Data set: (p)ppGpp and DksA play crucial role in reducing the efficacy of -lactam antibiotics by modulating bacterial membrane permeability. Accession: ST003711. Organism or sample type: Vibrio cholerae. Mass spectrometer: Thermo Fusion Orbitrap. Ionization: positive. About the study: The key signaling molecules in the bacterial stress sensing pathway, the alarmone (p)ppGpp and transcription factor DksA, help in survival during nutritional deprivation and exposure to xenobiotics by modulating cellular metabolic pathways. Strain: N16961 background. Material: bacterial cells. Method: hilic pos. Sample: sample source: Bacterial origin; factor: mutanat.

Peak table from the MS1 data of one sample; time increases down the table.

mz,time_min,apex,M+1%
87.0442,18.14,5.1e3,-
212.1160,18.14,4.4e3,-
101.0598,18.17,1.4e4,-
111.0806,18.17,5.7e3,-
151.1118,18.17,5.2e3,-
442.6550,18.17,4.9e3,-
195.1227,18.20,9.2e3,-
187.1329,18.20,4.5e3,-
326.8515,18.20,4.4e3,-
157.0860,18.20,4.3e3,-
81.0700,18.23,8.3e3,-
167.1067,18.23,5.4e3,-
465.1425,18.26,5.3e4,12
124.0394,18.26,3.1e4,10
109.0761,18.26,1.1e4,-
188.1281,18.26,4.6e3,-
171.1380,18.29,1.2e4,-
98.9190,18.29,4.5e3,-
139.0754,18.32,9.5e3,-
195.1226,18.32,6.2e3,-
84.0445,18.32,4.9e3,-
171.1016,18.32,4.4e3,-
153.1274,18.34,1.6e4,-
371.1013,18.34,1.1e4,-
73.0650,18.34,7.3e3,-
207.1744,18.34,7.0e3,-
115.0885,18.34,4.9e3,-
304.7479,18.34,4.9e3,-
79.0214,18.37,2.8e4,-
408.7229,18.37,5.0e3,-
71.0857,18.40,1.5e4,-
234.2428,18.43,1.0e4,-
184.0455,18.46,1.8e4,-
276.8316,18.46,5.9e3,-
372.3191,18.46,5.1e3,-
320.2796,18.46,4.5e3,-
199.1693,18.52,4.8e4,-
255.2319,18.52,1.3e4,-
195.1225,18.52,1.1e4,-
127.1119,18.52,6.2e3,-
168.1231,18.52,4.9e3,-
113.0710,18.55,4.7e3,-
137.1326,18.58,2.2e4,-
263.2492,18.58,9.7e3,-
269.2476,18.58,5.7e3,-
143.1067,18.61,1.1e4,-
170.0965,18.61,8.8e3,-
202.0561,18.61,5.2e3,-
546.6534,18.61,4.5e3,-
448.1167,18.67,7.5e3,-
136.0758,18.67,7.3e3,-
155.1067,18.67,7.1e3,-
286.7767,18.67,5.0e3,-
113.0598,18.67,4.3e3,-
200.1726,18.70,8.0e3,-
243.2320,18.70,4.4e3,-
79.0214,18.73,2.9e4,-
183.1016,18.73,6.0e3,-
183.0615,18.76,1.0e4,-
485.0734,18.76,5.1e3,-
158.0965,18.76,4.6e3,-
392.2878,18.76,4.5e3,-
570.6796,18.76,4.4e3,-
318.8428,18.79,5.9e3,-
351.3299,18.79,5.3e3,-
185.1537,18.82,8.2e3,-
127.0754,18.82,5.4e3,-
109.1013,18.82,4.8e3,-
116.0707,18.85,1.1e4,-
406.7436,18.85,4.5e3,-
129.1023,18.88,6.0e3,-
142.0863,18.88,4.5e3,-
466.1398,18.91,2.0e4,-
368.7225,18.91,5.0e3,-
221.1900,18.91,5.0e3,-
144.0656,18.91,4.4e3,-
122.0813,18.94,6.3e4,-
133.0860,18.94,8.3e3,-
457.2716,18.94,5.1e3,-
104.0788,18.97,5.2e3,-
221.1384,18.97,4.3e3,-
195.1228,19.00,9.2e3,-
104.0707,19.03,8.4e3,-
102.0551,19.03,4.5e3,-
75.0554,19.06,6.3e3,-
253.2163,19.06,4.8e3,-
200.0230,19.09,5.0e4,-
611.1848,19.09,4.7e3,-
252.9188,19.09,4.3e3,-
141.0911,19.12,5.4e3,-
294.2915,19.12,5.4e3,-
352.7619,19.12,4.4e3,-
163.1329,19.15,6.0e4,12
234.1337,19.15,7.3e3,-
169.0374,19.15,4.9e3,-
239.1490,19.15,4.4e3,-
297.2173,19.18,2.1e4,-
173.1173,19.18,4.8e3,-
410.7203,19.18,4.7e3,-
408.7229,19.18,4.3e3,-
171.1016,19.18,4.3e3,-
469.2772,19.21,6.0e3,-
309.2466,19.21,5.5e3,-
426.6944,19.21,5.4e3,-
288.2534,19.21,4.8e3,-
173.1285,19.21,4.6e3,-
195.1228,19.24,1.1e4,-
72.0445,19.24,4.6e3,-
306.2720,19.24,4.5e3,-
123.0554,19.30,3.1e4,-
271.2268,19.30,1.2e4,-
89.0598,19.30,8.9e3,-
298.2207,19.30,5.3e3,-
143.0816,19.30,4.9e3,-
388.2543,19.30,4.5e3,-
272.2220,19.33,1.1e4,-
125.0710,19.33,6.2e3,-
520.3329,19.33,4.8e3,-
211.1693,19.33,4.4e3,-
131.0816,19.36,1.4e4,-
297.2427,19.36,1.1e4,-
276.2534,19.36,7.1e3,-
295.2269,19.36,5.5e3,-
337.2139,19.36,5.1e3,-
194.1176,19.38,3.4e4,-
375.0794,19.38,9.9e3,-
460.2939,19.38,9.0e3,-
416.2678,19.38,5.6e3,-
302.8687,19.38,4.8e3,-
289.1412,19.38,4.6e3,-
389.0950,19.41,2.8e4,-
373.1211,19.41,1.3e4,-
299.2581,19.41,1.1e4,-
463.0277,19.41,9.5e3,-
504.3202,19.41,6.4e3,-
222.1125,19.41,5.9e3,-
274.2459,19.41,4.7e3,-
403.1108,19.44,2.3e4,-
226.1802,19.44,1.1e4,-
387.1367,19.44,1.1e4,-
268.1040,19.47,6.5e3,-
212.1645,19.50,7.3e3,-
176.0931,19.50,6.1e3,-
186.1489,19.50,4.3e3,-
332.1623,19.53,2.7e4,-
194.1539,19.53,1.2e4,-
166.0863,19.53,1.1e4,-
490.2648,19.53,7.9e3,-
314.2690,19.53,7.5e3,-
306.2640,19.53,4.7e3,-
327.0082,19.56,1.6e4,-
660.4894,19.56,1.5e4,-
704.5155,19.56,1.4e4,-
286.2378,19.56,7.9e3,-
310.2014,19.56,6.9e3,-
674.5047,19.56,6.5e3,-
98.0714,19.56,5.6e3,-
332.2796,19.56,5.3e3,-
556.4421,19.59,7.1e4,35
658.5102,19.59,6.9e4,40
343.2956,19.59,6.9e4,21
484.2543,19.59,6.2e4,24
600.4683,19.59,6.0e4,34
702.5364,19.59,5.2e4,34
644.4945,19.59,5.0e4,31
746.5625,19.59,3.9e4,30
672.5260,19.59,3.4e4,37
634.4525,19.59,3.1e4,38
169.1336,19.59,3.0e4,-
688.5207,19.59,3.0e4,46
678.4788,19.59,2.4e4,-
484.3846,19.59,2.4e4,-
790.5886,19.59,2.2e4,-
716.5519,19.59,2.1e4,31
572.4370,19.59,2.1e4,-
732.5469,19.59,2.1e4,49
503.3346,19.59,1.9e4,-
528.4108,19.59,1.9e4,-
345.2690,19.59,1.8e4,-
576.4109,19.59,1.7e4,-
278.1752,19.59,1.7e4,-
547.3608,19.59,1.6e4,-
209.1648,19.59,1.6e4,-
664.4630,19.59,1.6e4,-
228.1958,19.59,1.6e4,-
329.0052,19.59,1.6e4,-
591.3870,19.59,1.6e4,-
620.4370,19.59,1.5e4,-
616.4633,19.59,1.5e4,-
440.3584,19.59,1.4e4,-
396.3322,19.59,1.4e4,-
776.5732,19.59,1.4e4,-
238.1802,19.59,1.4e4,-
267.1720,19.59,1.3e4,-
288.2533,19.59,1.2e4,-
635.4134,19.59,1.2e4,53
403.2327,19.59,1.1e4,-
330.2639,19.59,9.7e3,-
542.4263,19.59,9.7e3,-
505.1835,19.59,9.0e3,-
834.6153,19.59,8.2e3,-
577.3716,19.59,7.9e3,-
331.0023,19.59,7.6e3,-
368.2199,19.59,7.3e3,-
586.4529,19.59,6.2e3,-
611.3561,19.59,5.9e3,-
173.0820,19.59,4.4e3,-
394.3529,19.62,6.4e4,26
452.3947,19.62,6.1e4,32
584.4734,19.62,6.1e4,32
424.3634,19.62,5.5e4,20
628.4998,19.62,4.3e4,33
432.2382,19.62,4.2e4,29
293.1748,19.62,4.1e4,22
205.0860,19.62,4.1e4,-
546.4002,19.62,3.6e4,33
408.3685,19.62,3.5e4,-
371.3266,19.62,3.4e4,-
473.2648,19.62,3.4e4,31
590.4265,19.62,3.3e4,-
502.3740,19.62,3.1e4,-
415.2117,19.62,2.7e4,25
380.3372,19.62,2.5e4,-
307.1904,19.62,2.3e4,-
346.2774,19.62,2.0e4,-
458.3478,19.62,1.9e4,-
364.3422,19.62,1.8e4,-
150.1125,19.62,1.5e4,-
428.3373,19.62,1.4e4,-
532.3844,19.62,1.4e4,-
459.3085,19.62,1.4e4,-
306.3004,19.62,1.4e4,-
331.1307,19.62,1.2e4,-
237.1962,19.62,1.2e4,-
458.3844,19.62,1.2e4,-
489.3191,19.62,1.2e4,-
313.1434,19.62,1.1e4,-
316.2846,19.62,1.1e4,-
488.3584,19.62,1.1e4,-
223.0965,19.62,1.1e4,-
517.3506,19.62,1.1e4,-
561.3769,19.62,1.0e4,-
294.2065,19.62,8.3e3,-
363.3106,19.62,8.0e3,-
351.3301,19.62,7.7e3,-
321.2061,19.62,7.2e3,-
444.3321,19.62,7.1e3,-
347.3157,19.62,5.3e3,-
649.4291,19.62,4.7e3,-
332.1494,19.65,3.5e4,-
315.1228,19.65,3.2e4,-
353.0787,19.65,2.9e4,-
149.0598,19.65,2.9e4,-
343.1541,19.65,2.7e4,-
163.0754,19.65,2.6e4,-
208.1696,19.65,1.9e4,-
360.1807,19.65,1.9e4,-
402.9557,19.65,1.5e4,-
381.1100,19.65,1.3e4,-
210.1852,19.65,1.2e4,-
300.2899,19.65,1.1e4,-
272.2584,19.65,1.1e4,-
425.3053,19.65,1.1e4,-
320.3159,19.65,1.0e4,-
399.3581,19.65,9.3e3,-
466.2932,19.65,8.8e3,-
303.2895,19.65,8.8e3,-
298.0575,19.65,8.5e3,-
336.3262,19.65,7.3e3,-
401.2072,19.65,7.1e3,-
148.0249,19.65,6.8e3,-
356.3524,19.68,6.3e4,28
338.3418,19.68,5.6e4,28
367.2381,19.68,5.4e4,25
394.3083,19.68,3.5e4,25
429.2403,19.68,3.5e4,32
414.4055,19.68,3.2e4,-
251.9811,19.68,3.1e4,-
442.4004,19.68,2.1e4,32
701.0057,19.68,1.8e4,-
318.2065,19.68,1.7e4,-
359.9834,19.68,1.5e4,-
507.2281,19.68,1.5e4,-
352.3211,19.68,1.4e4,-
191.1040,19.68,1.3e4,-
253.9795,19.68,1.3e4,-
404.9555,19.68,1.0e4,-
88.0217,19.68,9.6e3,-
356.3161,19.68,8.1e3,-
335.0141,19.68,7.7e3,-
223.9691,19.68,6.6e3,-
310.3105,19.68,6.0e3,-
328.3212,19.68,5.7e3,-
282.2793,19.68,5.6e3,-
361.9816,19.68,5.3e3,-
125.0710,19.68,4.5e3,-
384.3473,19.71,5.5e4,26
388.3422,19.71,3.4e4,22
409.2716,19.71,3.2e4,26
125.1074,19.71,2.6e4,-
422.3032,19.71,2.4e4,33
225.1961,19.71,1.4e4,-
362.9741,19.71,1.1e4,-
399.3470,19.71,9.8e3,-
416.3736,19.71,8.1e3,-
641.4447,19.71,7.3e3,-
449.3377,19.71,7.1e3,-
412.3897,19.71,6.6e3,-
541.3928,19.71,4.9e3,-
170.1539,19.74,8.2e3,-
235.1230,19.74,8.0e3,-
427.3783,19.77,1.5e4,-
447.3471,19.77,1.0e4,-
111.0918,19.77,9.0e3,-
457.2718,19.77,8.6e3,-
263.2493,19.77,7.3e3,-
172.1445,19.77,6.4e3,-
353.2224,19.80,4.3e4,22
531.4079,19.80,3.5e4,42
444.4049,19.80,1.4e4,-
269.0994,19.80,1.1e4,-
366.7307,19.80,5.8e3,-
584.6095,19.80,5.3e3,-
137.1074,19.80,4.3e3,-
203.0855,19.83,7.3e3,-
268.8314,19.83,5.9e3,-
90.0551,19.83,4.7e3,-
181.1699,19.86,6.1e4,10
569.3639,19.86,1.2e4,54
483.2906,19.86,8.1e3,-
169.0760,19.86,6.3e3,-
222.1125,19.86,5.8e3,-
122.0965,19.86,4.7e3,-
392.6576,19.89,6.2e3,-
276.2534,19.89,6.1e3,-
612.1817,19.89,5.9e3,-
351.3299,19.89,5.4e3,-
146.1652,19.89,5.1e3,-
250.8653,19.89,4.9e3,-
546.6533,19.89,4.7e3,-
139.1230,19.92,2.4e4,-
462.3613,19.92,1.6e4,41
237.2325,19.92,1.6e4,-
101.0962,19.92,6.4e3,-
97.0761,19.92,4.8e3,-
721.5068,19.95,7.0e4,47
195.1856,19.95,5.7e4,19
701.4097,19.95,2.9e4,43
288.2897,19.95,2.7e4,20
573.4661,19.95,1.9e4,36
209.2012,19.95,1.7e4,-
223.2169,19.95,1.4e4,-
324.7405,19.95,1.3e4,-
560.4708,19.95,1.2e4,-
228.8180,19.95,1.1e4,-
134.0635,19.95,6.2e3,-
180.1594,19.95,6.0e3,-
96.9278,19.98,7.9e3,-
426.6944,19.98,7.4e3,-
133.0860,19.98,4.6e3,-
227.1754,19.98,4.3e3,-
515.4130,20.01,4.7e4,28
167.1543,20.01,1.7e4,-
708.5115,20.01,9.7e3,49
364.7331,20.01,7.2e3,-
120.9663,20.01,4.4e3,-
153.1387,20.04,1.6e4,-
537.3949,20.04,1.0e4,-
144.1384,20.04,1.0e4,-
314.7875,20.04,7.3e3,-
356.7722,20.04,4.4e3,-
403.1107,20.04,4.3e3,-
178.8734,20.06,2.8e4,-
274.2740,20.06,1.8e4,-
382.6989,20.06,1.3e4,-
366.7250,20.06,5.9e3,-
572.6772,20.06,4.2e3,-
310.7639,20.09,1.2e4,-
232.8418,20.09,8.5e3,-
306.7744,20.09,8.3e3,-
408.7229,20.09,7.2e3,-
388.7202,20.09,5.6e3,-
380.7070,20.09,5.4e3,-
450.7206,20.09,5.3e3,-
570.6797,20.09,4.4e3,-
684.2031,20.12,2.7e4,68
304.7480,20.12,7.0e3,-
642.5676,20.12,5.7e3,-
687.2009,20.12,5.5e3,-
130.0863,20.12,4.4e3,-
348.7591,20.12,4.3e3,-
94.9297,20.15,4.0e4,-
202.1801,20.15,2.6e4,-
163.1230,20.15,1.3e4,-
326.7379,20.15,1.3e4,-
628.5513,20.15,9.7e3,46
398.6731,20.15,9.6e3,-
168.8622,20.15,9.2e3,-
600.5201,20.15,8.5e3,-
372.7462,20.15,6.8e3,-
